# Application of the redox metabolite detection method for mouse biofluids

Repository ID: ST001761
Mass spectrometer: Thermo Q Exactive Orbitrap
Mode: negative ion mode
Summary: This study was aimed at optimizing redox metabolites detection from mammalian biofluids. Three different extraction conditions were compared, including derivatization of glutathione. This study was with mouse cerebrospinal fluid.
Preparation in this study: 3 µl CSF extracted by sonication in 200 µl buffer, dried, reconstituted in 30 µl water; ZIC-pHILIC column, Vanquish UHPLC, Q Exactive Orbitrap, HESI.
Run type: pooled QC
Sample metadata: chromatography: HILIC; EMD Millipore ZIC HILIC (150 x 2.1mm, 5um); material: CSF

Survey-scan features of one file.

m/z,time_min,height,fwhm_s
662.125,3.52,3.0e4,4
456.940,3.52,8.5e4,15
418.942,3.52,5.8e4,9
327.180,3.52,4.0e4,7
105.019,3.55,1.2e5,136
250.145,3.57,5.3e4,3
144.111,3.60,1.1e5,66
257.935,3.60,9.0e4,7
258.032,3.60,8.1e4,6
150.002,3.60,7.7e4,78
286.971,3.60,7.4e4,7
353.974,3.60,7.2e4,7
689.156,3.62,5.0e4,7
254.221,3.62,1.2e5,6
394.758,3.62,9.9e4,10
235.170,3.65,1.3e5,3
395.054,3.65,1.3e5,3
96.977,3.67,1.6e5,40
262.977,3.72,1.4e5,6
258.485,3.81,7.6e4,18
297.048,3.82,1.8e5,7
277.983,3.94,1.7e5,4
417.951,3.97,1.7e5,6
267.233,3.97,1.4e5,12
381.982,3.99,1.4e5,11
260.002,3.99,1.1e5,6
257.947,4.01,1.3e5,5
103.004,4.04,1.3e5,12
258.020,4.04,1.1e5,4
167.005,4.04,1.1e5,19
371.066,4.04,1.0e5,6
418.943,4.04,7.7e4,9
794.941,4.06,1.5e5,6
262.977,4.06,9.3e4,6
394.756,4.06,7.2e4,5
662.126,4.06,7.0e4,6
87.995,4.06,6.6e4,6
250.144,4.06,5.3e4,3
297.153,4.09,1.7e5,60
834.905,4.09,1.6e5,15
213.186,4.09,9.5e4,133
395.008,4.09,8.9e4,3
257.939,4.09,7.4e4,5
689.154,4.09,7.0e4,6
145.123,4.09,7.0e4,95
432.921,4.09,6.8e4,3
258.999,4.11,7.8e4,4
283.256,4.11,5.5e4,3
306.967,4.11,5.4e4,4
394.908,4.11,4.7e4,6
266.151,4.11,3.5e4,3
532.946,4.13,2.3e4,17
144.111,4.14,1.0e5,65
258.092,4.14,7.4e4,6
290.991,4.14,5.0e4,4
113.024,4.14,3.8e4,20
87.009,4.16,1.3e5,21
228.205,4.16,1.2e5,113
239.202,4.16,6.3e4,15
102.056,4.16,5.3e4,124
367.358,4.16,4.8e4,4
139.023,4.16,3.8e4,6
154.997,4.16,3.6e4,9
305.212,4.16,3.5e4,7
490.412,4.16,2.5e4,3
298.047,4.18,3.7e4,21
312.172,4.19,8.5e4,106
459.327,4.19,7.2e4,86
340.204,4.19,6.8e4,93
227.071,4.19,5.8e4,118
137.024,4.19,3.8e4,42
394.916,4.19,3.4e4,6
395.390,4.19,3.3e4,6
576.917,4.19,3.3e4,6
690.157,4.19,2.6e4,4
394.756,4.19,2.6e4,3
297.280,4.19,1.8e4,4
99.045,4.21,4.1e4,9
241.145,4.21,3.1e4,6
258.029,4.21,3.1e4,2
297.244,4.21,2.9e4,9
341.196,4.21,2.3e4,8
252.073,4.21,2.2e4,5
251.201,4.21,2.0e4,5
233.191,4.21,1.8e4,14
693.128,4.21,1.6e4,12
96.977,4.24,1.6e5,27
284.268,4.24,1.1e5,95
291.974,4.24,6.5e4,15
132.929,4.24,3.6e4,5
168.046,4.24,3.4e4,6
836.905,4.24,3.3e4,6
145.087,4.24,3.1e4,9
182.989,4.24,3.1e4,15
533.939,4.24,2.8e4,6
258.999,4.24,2.7e4,5
472.913,4.24,2.7e4,3
291.160,4.24,1.9e4,5
125.097,4.24,1.6e4,6
179.989,4.26,9.6e4,115
584.977,4.26,3.6e4,14
381.375,4.26,2.1e4,5
335.017,4.26,1.7e4,9
382.965,4.29,1.1e5,18
218.104,4.29,7.1e4,17
242.221,4.29,6.8e4,77
707.144,4.29,6.2e4,11
225.186,4.29,6.0e4,32
856.889,4.29,5.0e4,30
207.012,4.29,4.3e4,44
131.071,4.29,3.8e4,12
207.139,4.29,3.6e4,33
298.156,4.29,3.4e4,4
395.008,4.29,3.2e4,9
395.014,4.29,2.9e4,8
663.118,4.29,2.8e4,5
165.997,4.29,2.7e4,6
306.019,4.29,2.7e4,14
116.934,4.29,2.5e4,6
221.155,4.29,2.4e4,6
157.051,4.29,2.4e4,12
253.145,4.29,2.3e4,5
421.227,4.29,2.2e4,5
286.919,4.29,2.2e4,6
562.905,4.29,1.9e4,6
462.994,4.29,1.5e4,6
456.940,4.31,1.2e5,32
506.949,4.31,2.8e4,11
122.033,4.31,3.9e4,54
91.040,4.31,2.9e4,18
321.211,4.31,2.5e4,9
173.118,4.31,1.8e4,8
83.014,4.34,3.7e4,9
110.976,4.34,3.0e4,8
234.158,4.34,2.9e4,14
352.991,4.34,2.8e4,18
211.134,4.34,2.7e4,8
125.024,4.34,2.3e4,9
141.056,4.34,1.9e4,15
181.992,4.34,1.6e4,6
350.009,4.36,1.0e5,15
259.018,4.36,9.3e4,21
169.087,4.36,4.2e4,39
223.134,4.36,3.5e4,5
262.153,4.36,2.4e4,18
457.943,4.36,2.4e4,23
220.936,4.36,2.4e4,8
144.975,4.36,2.4e4,11
120.999,4.36,2.4e4,17
307.264,4.36,2.3e4,18
123.045,4.36,2.2e4,17
341.196,4.36,2.1e4,5
240.059,4.36,2.1e4,18
239.129,4.36,1.9e4,5
213.015,4.36,1.8e4,6
73.029,4.39,1.3e5,102
107.050,4.39,5.2e4,36
93.019,4.39,4.9e4,27
125.061,4.39,2.5e4,9
77.970,4.39,2.5e4,17
269.212,4.39,2.4e4,5
130.051,4.39,2.2e4,6
183.139,4.39,2.1e4,9
114.020,4.39,2.1e4,6
251.096,4.39,1.7e4,11
257.870,4.39,1.6e4,5
254.221,4.41,9.0e4,110
84.009,4.41,5.4e4,124
169.098,4.41,3.2e4,20
187.061,4.41,2.1e4,14
246.018,4.41,1.9e4,5
236.174,4.41,1.8e4,5
78.967,4.41,1.7e4,6
576.917,4.41,1.7e4,8
251.165,4.41,1.5e4,24
201.113,4.44,2.0e4,6
149.061,4.46,2.8e4,32
256.974,4.46,1.7e4,11
252.073,4.46,1.6e4,3
431.030,4.46,1.6e4,5
273.998,4.49,3.5e4,6
123.902,4.49,2.8e4,9
490.412,4.49,2.6e4,5
105.936,4.49,2.3e4,12
206.163,4.49,2.1e4,6
152.043,4.49,2.0e4,11
154.087,4.51,6.2e4,181
180.034,4.51,2.9e4,11
166.023,4.51,2.5e4,14
149.995,4.51,2.5e4,14
124.040,4.51,2.4e4,17
145.014,4.51,2.2e4,8
145.087,4.51,2.1e4,21
86.025,4.51,2.0e4,11
102.064,4.51,2.0e4,9
230.008,4.54,9.7e4,24
126.986,4.54,6.8e4,26
425.989,4.54,6.2e4,17
170.020,4.54,6.1e4,18
220.147,4.54,5.2e4,13
217.020,4.54,5.2e4,21
196.040,4.54,3.8e4,26
727.999,4.54,3.0e4,15
96.009,4.54,2.3e4,12
297.280,4.54,2.1e4,8
165.997,4.54,2.1e4,12
123.056,4.54,1.9e4,17
121.041,4.54,1.9e4,8
224.028,4.54,1.8e4,8
465.305,4.54,1.7e4,23
629.150,4.54,1.7e4,8
114.020,4.54,1.7e4,11
313.079,4.54,1.6e4,9
113.097,4.54,1.6e4,14
364.989,4.56,7.7e4,18
130.931,4.56,4.9e4,86
77.970,4.56,2.9e4,8
236.096,4.56,2.4e4,12
166.051,4.56,2.4e4,106
372.067,4.56,2.2e4,11
230.019,4.56,1.9e4,11
295.207,4.58,1.5e4,9
384.975,4.59,1.0e5,21
118.041,4.59,6.6e4,59
98.025,4.59,5.1e4,155
424.968,4.59,3.5e4,20
123.009,4.59,3.3e4,39
127.040,4.59,3.1e4,72
364.999,4.59,2.9e4,18
311.296,4.59,2.8e4,24
130.051,4.59,2.4e4,6
173.009,4.59,2.3e4,14
173.118,4.59,2.3e4,12
200.010,4.59,2.1e4,15
353.201,4.61,2.7e4,29
553.004,4.61,1.9e4,11
499.971,4.61,1.6e4,6
245.015,4.61,1.7e5,18
726.997,4.61,8.0e4,17
319.003,4.61,4.9e4,18
223.134,4.61,3.2e4,5
95.014,4.61,2.6e4,17
780.952,4.61,2.6e4,14
184.968,4.61,2.1e4,15
311.995,4.61,2.0e4,8
127.004,4.61,2.0e4,15
257.963,4.61,1.9e4,8
132.930,4.61,1.9e4,9
231.012,4.61,1.8e4,8
662.125,4.61,1.7e4,5
305.249,4.61,1.6e4,5
199.134,4.64,3.0e4,112
133.066,4.64,3.0e4,78
181.051,4.64,2.5e4,18
120.999,4.64,2.4e4,15
116.035,4.64,2.3e4,26
102.064,4.64,2.3e4,6
125.061,4.64,2.0e4,6
239.129,4.64,1.6e4,18
200.174,4.66,8.6e4,190
235.121,4.66,6.2e4,63
280.236,4.66,6.2e4,86
239.140,4.66,3.9e4,20
460.331,4.66,2.3e4,41
824.915,4.66,2.1e4,18
238.128,4.66,2.0e4,15
280.207,4.66,1.9e4,8
130.095,4.66,1.8e4,6
75.045,4.66,1.8e4,6
125.024,4.66,1.6e4,9
285.271,4.66,1.6e4,8
99.009,4.69,8.0e4,86
88.040,4.69,3.2e4,45
163.077,4.69,2.7e4,26
187.061,4.69,2.3e4,6
125.097,4.69,2.0e4,21
123.902,4.69,1.9e4,24
221.155,4.69,1.9e4,12
144.976,4.72,2.4e4,15
339.327,4.72,1.8e4,14
159.103,4.72,1.8e4,6
341.196,4.72,1.6e4,12
295.228,4.72,1.5e4,9
96.977,4.74,1.3e5,9
115.004,4.74,3.4e4,59
159.066,4.74,2.9e4,29
112.040,4.74,1.9e4,14
244.985,4.74,1.9e4,5
242.176,4.74,1.5e4,9
522.911,4.77,4.6e4,64
186.041,4.77,4.4e4,23
309.174,4.77,4.3e4,14
163.113,4.77,3.3e4,121
337.206,4.77,2.6e4,8
321.985,4.77,2.5e4,5
398.967,4.77,2.5e4,6
172.023,4.77,2.5e4,14
236.105,4.77,2.4e4,3
94.984,4.77,2.4e4,21
562.905,4.77,2.3e4,26
213.143,4.77,2.3e4,50
179.071,4.77,1.9e4,8
252.073,4.77,1.8e4,6
321.174,4.77,1.8e4,9
112.052,4.77,1.8e4,6
169.135,4.77,1.6e4,6
178.096,4.79,4.2e4,57
125.061,4.79,2.3e4,11
123.045,4.79,2.2e4,11
143.035,4.79,2.0e4,11
166.015,4.79,1.8e4,9
490.939,4.79,1.5e4,12
172.143,4.82,5.1e4,125
130.023,4.82,1.8e4,11
213.150,4.82,1.6e4,12
96.977,4.84,1.5e5,9
121.041,4.84,1.8e4,14
395.000,4.84,1.7e4,9
116.934,4.84,1.7e4,12
139.076,4.84,1.6e4,8
102.064,4.84,1.5e4,8
174.099,4.87,9.0e4,20
413.084,4.87,4.8e4,23
220.936,4.87,4.1e4,9
153.092,4.87,3.0e4,27
151.077,4.87,2.8e4,84
221.182,4.87,2.7e4,11
187.061,4.87,2.5e4,15
213.015,4.87,2.2e4,8
170.010,4.87,1.8e4,12
381.232,4.87,1.5e4,15
198.954,4.89,6.1e4,121
111.020,4.89,5.2e4,32
93.001,4.89,5.0e4,124
220.147,4.89,4.7e4,12
114.936,4.89,4.0e4,92
100.040,4.89,2.8e4,14
125.097,4.89,2.3e4,21
141.056,4.89,1.8e4,9
108.045,4.89,1.8e4,14
130.051,4.89,1.7e4,17
221.118,4.89,1.6e4,10
185.118,4.92,4.4e4,47
164.072,4.92,3.9e4,20
199.098,4.92,3.1e4,183
166.044,4.92,1.7e4,8
196.011,4.94,3.8e4,69
169.087,4.94,3.7e4,8
154.015,4.94,3.5e4,113
94.984,4.94,3.0e4,23
170.082,4.94,2.5e4,11
113.097,4.94,1.8e4,8
294.994,4.94,1.8e4,11
661.122,4.96,3.2e4,3
117.056,4.97,3.6e4,124
105.056,4.97,2.5e4,77
251.165,4.97,1.8e4,8
236.078,4.97,1.6e4,9
228.075,4.97,1.6e4,6
94.038,4.99,2.6e4,14
96.970,4.99,2.0e4,20
236.105,4.99,1.9e4,17
191.129,4.99,1.8e4,6
195.139,4.99,1.6e4,6
244.906,5.02,2.8e4,14
77.970,5.02,2.8e4,26
268.236,5.02,2.4e4,14
221.118,5.02,1.7e4,8
94.030,5.02,1.7e4,11
464.991,5.02,1.7e4,18
212.075,5.02,1.6e4,15
149.010,5.04,4.7e4,62
169.087,5.04,4.2e4,6
145.087,5.04,2.6e4,20
166.023,5.04,2.3e4,44
123.056,5.04,2.2e4,87
105.936,5.04,2.2e4,29
197.155,5.04,1.9e4,18
240.059,5.04,1.9e4,3
260.929,5.07,2.1e4,14
234.150,5.07,2.1e4,15
341.115,5.07,1.8e4,6
163.040,5.07,1.8e4,17
125.024,5.07,1.7e4,15
124.040,5.09,2.7e4,12
153.092,5.09,2.5e4,75
167.038,5.09,2.4e4,56
141.056,5.09,1.8e4,8
96.985,5.12,4.0e4,92
233.191,5.12,2.0e4,9
394.987,5.14,4.7e4,6
159.103,5.14,2.4e4,14
313.078,5.14,2.2e4,3
126.020,5.14,1.7e4,9
149.995,5.14,1.7e4,8
396.970,5.16,1.2e5,5
308.981,5.16,7.4e4,6
531.943,5.16,4.8e4,5
394.944,5.16,4.2e4,6
661.122,5.16,3.9e4,3
